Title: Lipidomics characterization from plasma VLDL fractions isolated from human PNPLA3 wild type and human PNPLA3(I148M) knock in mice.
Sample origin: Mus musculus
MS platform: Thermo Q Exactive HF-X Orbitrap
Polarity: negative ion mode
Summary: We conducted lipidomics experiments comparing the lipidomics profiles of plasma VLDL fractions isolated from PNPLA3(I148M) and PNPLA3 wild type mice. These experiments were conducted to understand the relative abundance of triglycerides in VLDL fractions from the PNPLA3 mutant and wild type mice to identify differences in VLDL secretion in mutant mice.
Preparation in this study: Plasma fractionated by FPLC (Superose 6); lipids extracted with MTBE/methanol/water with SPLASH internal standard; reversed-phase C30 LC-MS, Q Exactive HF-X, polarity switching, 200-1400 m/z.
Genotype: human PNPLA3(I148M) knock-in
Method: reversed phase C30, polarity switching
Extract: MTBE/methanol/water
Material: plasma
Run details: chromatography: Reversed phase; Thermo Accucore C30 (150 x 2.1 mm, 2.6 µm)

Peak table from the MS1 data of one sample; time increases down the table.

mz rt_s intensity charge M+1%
249.2143 639 6.8e4 - -
814.6016 640 7.0e4 - -
582.9083 640 4.8e4 - -
369.1027 640 4.6e4 - -
248.7295 641 1.0e5 - -
311.1692 642 7.6e4 - -
224.8584 643 1.1e5 - -
230.0414 643 7.5e4 - -
640.8108 643 6.7e4 - -
236.9297 643 7.3e4 - -
249.9639 644 9.9e4 - -
484.9548 645 9.3e4 - -
735.5820 645 6.8e4 - -
415.9248 646 8.6e4 - -
237.0755 646 7.2e4 - -
552.9429 647 7.5e4 - -
325.1843 647 6.3e4 - -
346.9974 648 9.1e4 - -
224.8537 649 1.3e5 - -
624.8595 649 9.7e4 - -
658.8200 649 6.5e4 - -
200.9190 649 4.9e4 - -
249.9638 650 8.8e4 - -
642.8074 650 7.5e4 - -
372.1138 651 1.1e5 - -
243.0603 651 7.9e4 - -
304.9141 651 7.5e4 - -
219.0984 651 7.4e4 - -
267.0679 651 9.6e4 - -
582.8819 651 9.2e4 - -
253.1449 651 5.5e4 - -
299.0979 652 9.0e4 - -
550.8803 652 8.5e4 - -
249.9637 654 8.3e4 - -
399.9599 654 5.7e4 - -
652.8281 655 1.0e5 - -
249.9639 656 8.9e4 - -
280.0899 656 7.5e4 - -
301.5249 656 6.8e4 - -
294.9538 657 9.7e4 - -
219.0983 657 8.1e4 - -
362.8760 658 6.9e4 - -
248.9493 659 2.3e5 - -
845.5895 659 1.4e5 1 52
640.8100 659 5.9e4 - -
727.6010 659 7.6e4 - -
334.0263 659 7.2e4 - -
245.9889 659 6.4e4 - -
224.8565 661 1.4e5 - -
552.9416 661 7.3e4 - -
726.6457 662 1.1e5 - -
384.9483 662 8.5e4 - -
212.9647 662 6.5e4 - -
343.1240 663 1.0e5 - -
357.0641 663 5.4e4 - -
311.1692 664 5.8e4 - -
230.0413 665 7.3e4 - -
249.9639 667 9.1e4 - -
367.1351 669 8.5e4 - -
500.9069 669 6.2e4 - -
219.0984 669 5.2e4 - -
403.0931 671 1.1e5 - -
228.9052 671 6.2e4 - -
616.8701 673 5.3e4 - -
362.8759 673 5.1e4 - -
443.1513 674 7.4e4 - -
582.8817 675 6.7e4 - -
301.5249 675 6.7e4 - -
237.0757 675 6.6e4 - -
362.9413 676 8.7e4 - -
458.8950 676 5.1e4 - -
287.0695 677 6.7e4 - -
245.9888 677 5.8e4 - -
249.9636 678 7.6e4 - -
280.0899 678 7.3e4 - -
554.8737 679 9.0e4 - -
247.7960 680 1.0e5 - -
590.8977 680 6.0e4 - -
656.8228 682 1.1e5 - -
236.9298 682 7.7e4 - -
372.1271 682 6.3e4 - -
484.9550 682 8.8e4 - -
624.8599 683 8.7e4 - -
299.0978 683 7.5e4 - -
439.4159 683 5.5e4 - -
414.9846 683 5.3e4 - -
249.1174 684 1.0e5 - -
248.8313 684 9.1e4 - -
640.8097 684 8.3e4 - -
249.9640 685 8.8e4 - -
311.1692 685 8.3e4 - -
482.9576 685 6.9e4 - -
726.6455 686 7.8e4 - -
610.8418 686 6.8e4 - -
838.9483 687 8.1e4 - -
455.4112 687 5.8e4 - -
756.9459 687 4.7e4 - -
415.9250 688 9.1e4 - -
330.1117 689 1.0e5 - -
560.8760 690 1.5e5 - -
